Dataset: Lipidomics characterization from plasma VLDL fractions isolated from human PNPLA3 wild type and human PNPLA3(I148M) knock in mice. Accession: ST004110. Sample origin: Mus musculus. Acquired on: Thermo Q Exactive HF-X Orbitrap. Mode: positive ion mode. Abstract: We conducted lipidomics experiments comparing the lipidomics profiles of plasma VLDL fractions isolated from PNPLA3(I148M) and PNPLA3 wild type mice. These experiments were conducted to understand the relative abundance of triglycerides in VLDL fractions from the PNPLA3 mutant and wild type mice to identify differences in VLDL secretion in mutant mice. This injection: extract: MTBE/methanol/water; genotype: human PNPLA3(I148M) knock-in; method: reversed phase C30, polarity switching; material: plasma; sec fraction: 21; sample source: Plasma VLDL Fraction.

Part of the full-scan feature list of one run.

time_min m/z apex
24.28 248.0454 3.2e5
24.28 365.1554 1.2e5
24.28 336.2017 1.1e5
24.28 208.1696 1.1e5
24.29 254.1610 1.5e5
24.29 429.3190 1.4e5
24.31 1099.0934 2.8e5
24.31 1155.1563 1.8e5
24.31 743.6776 1.8e5
24.31 288.2533 1.7e5
24.31 293.1971 1.6e5
24.31 357.1521 1.5e5
24.32 235.1176 1.9e5
24.32 310.1123 1.8e5
24.32 224.8374 1.8e5
24.32 224.1501 1.8e5
24.32 949.9369 1.5e5
24.32 354.2849 1.2e5
24.34 216.1457 1.6e5
24.35 533.5410 1.9e5
24.35 689.6439 1.3e5
24.37 948.9306 2.6e5
24.37 263.0816 2.1e5
24.37 311.2078 1.9e5
24.37 524.3676 1.8e5
24.37 288.1302 1.7e5
24.37 264.1812 1.6e5
24.37 404.3314 1.2e5
24.38 313.9963 1.9e5
24.38 305.1576 1.8e5
24.38 706.5945 1.6e5
24.38 815.7170 1.4e5
24.38 351.2139 1.3e5
24.38 276.1569 1.3e5
24.38 252.1813 1.3e5
24.40 335.2190 1.9e5
24.40 243.1704 1.9e5
24.40 1154.1524 1.8e5
24.40 214.1802 1.6e5
24.40 226.1550 1.5e5
